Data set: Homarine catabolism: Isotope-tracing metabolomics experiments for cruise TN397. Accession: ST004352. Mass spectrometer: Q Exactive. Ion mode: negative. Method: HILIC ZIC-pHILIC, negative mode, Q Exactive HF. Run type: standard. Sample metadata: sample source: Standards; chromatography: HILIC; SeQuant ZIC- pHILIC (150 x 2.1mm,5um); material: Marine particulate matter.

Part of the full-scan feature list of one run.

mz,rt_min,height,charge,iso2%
87.0441,23.78,3.1e5,-,-
91.0210,23.78,2.1e5,-,-
191.0935,23.78,5.1e4,-,-
203.0936,23.80,4.8e4,-,-
138.0382,23.80,4.7e4,-,-
115.0391,23.81,1.6e5,-,-
157.0113,23.81,4.6e4,-,-
61.0175,23.83,2.9e5,-,-
114.0187,23.84,4.4e5,-,-
138.0188,23.84,8.6e4,-,-
214.0808,23.84,6.6e4,-,-
77.0134,23.84,5.8e4,-,-
61.0093,23.84,5.2e4,-,-
151.0142,23.84,4.7e4,-,-
105.0448,23.86,5.4e5,-,-
215.0741,23.86,4.8e4,-,-
151.0254,23.87,5.0e4,-,-
82.0400,23.89,5.2e5,-,-
61.0360,23.89,1.1e5,-,-
113.0234,23.89,5.0e4,-,-
226.0736,23.89,4.6e4,-,-
96.9591,23.90,5.9e4,-,-
75.0188,23.90,5.2e4,-,-
206.0571,23.90,4.6e4,-,-
105.0448,23.92,5.7e5,-,-
144.0560,23.92,1.2e5,-,-
154.0251,23.92,1.0e5,-,-
176.0825,23.92,6.1e4,-,-
124.0507,23.94,5.0e5,-,-
61.0166,23.94,4.9e5,-,-
141.0007,23.94,5.6e4,-,-
144.0195,23.94,5.3e4,-,-
151.0699,23.94,5.1e4,-,-
174.0304,23.94,4.8e4,-,-
148.9611,23.95,5.0e5,1,-
88.0029,23.95,1.8e5,-,-
68.0243,23.95,6.9e4,-,-
146.0545,23.95,4.5e4,-,-
230.0684,23.95,4.2e4,-,-
114.0187,23.97,4.9e5,-,-
101.0598,23.97,2.0e5,-,-
61.0270,23.97,8.1e4,-,-
119.0241,23.98,5.2e5,-,-
164.9389,23.98,8.4e4,-,-
153.0411,23.98,7.8e4,-,-
163.0256,23.98,4.3e4,-,-
140.0345,24.00,7.8e4,-,-
103.0026,24.01,5.6e4,-,-
109.0227,24.03,6.5e4,-,-
76.9902,24.04,5.6e5,-,-
61.9982,24.04,8.9e4,-,-
61.0089,24.04,8.3e4,-,-
94.9920,24.06,2.6e5,-,-
61.0175,24.06,2.5e5,-,-
61.0042,24.06,9.6e4,-,-
228.0891,24.06,6.2e4,-,-
162.0777,24.06,4.6e4,-,-
84.0192,24.07,4.1e5,-,-
61.9883,24.07,6.4e4,-,-
114.0380,24.07,4.3e4,-,-
106.0162,24.09,7.0e4,-,-
98.0430,24.09,5.6e4,-,-
161.0349,24.09,4.1e4,-,-
105.0448,24.11,5.6e5,-,-
111.0554,24.11,4.9e5,-,-
100.0394,24.11,2.7e5,-,-
180.0410,24.11,1.4e5,-,-
158.0353,24.11,1.1e5,-,-
149.0543,24.11,1.0e5,-,-
156.9424,24.11,6.1e4,-,-
191.0934,24.11,5.5e4,-,-
184.0723,24.11,5.3e4,-,-
125.0540,24.11,4.9e4,-,-
198.0519,24.11,4.8e4,-,-
76.9970,24.11,4.8e4,-,-
142.0502,24.11,4.1e4,-,-
95.0322,24.12,4.9e4,-,-
148.0145,24.12,4.6e4,-,-
95.9791,24.14,5.5e4,-,-
61.0012,24.15,3.3e5,-,-
134.9603,24.15,1.2e5,-,-
131.9906,24.17,7.5e4,-,-
90.0186,24.17,6.8e4,-,-
107.0115,24.17,4.5e4,-,-
114.0187,24.18,5.5e5,-,-
100.9982,24.18,7.9e4,-,-
61.0043,24.18,7.8e4,-,-
146.0545,24.18,5.2e4,-,-
165.0664,24.18,4.9e4,-,-
104.0343,24.18,4.8e4,-,-
151.0143,24.18,4.7e4,-,-
115.0027,24.18,4.5e4,-,-
112.9846,24.20,7.7e4,-,-
222.9299,24.20,5.9e4,-,-
215.0572,24.20,4.3e4,-,-
120.0275,24.21,6.3e4,-,-
136.0396,24.21,4.8e4,-,-
110.0431,24.24,2.9e5,-,-
102.0186,24.24,2.8e5,-,-
104.0244,24.24,1.7e5,-,-
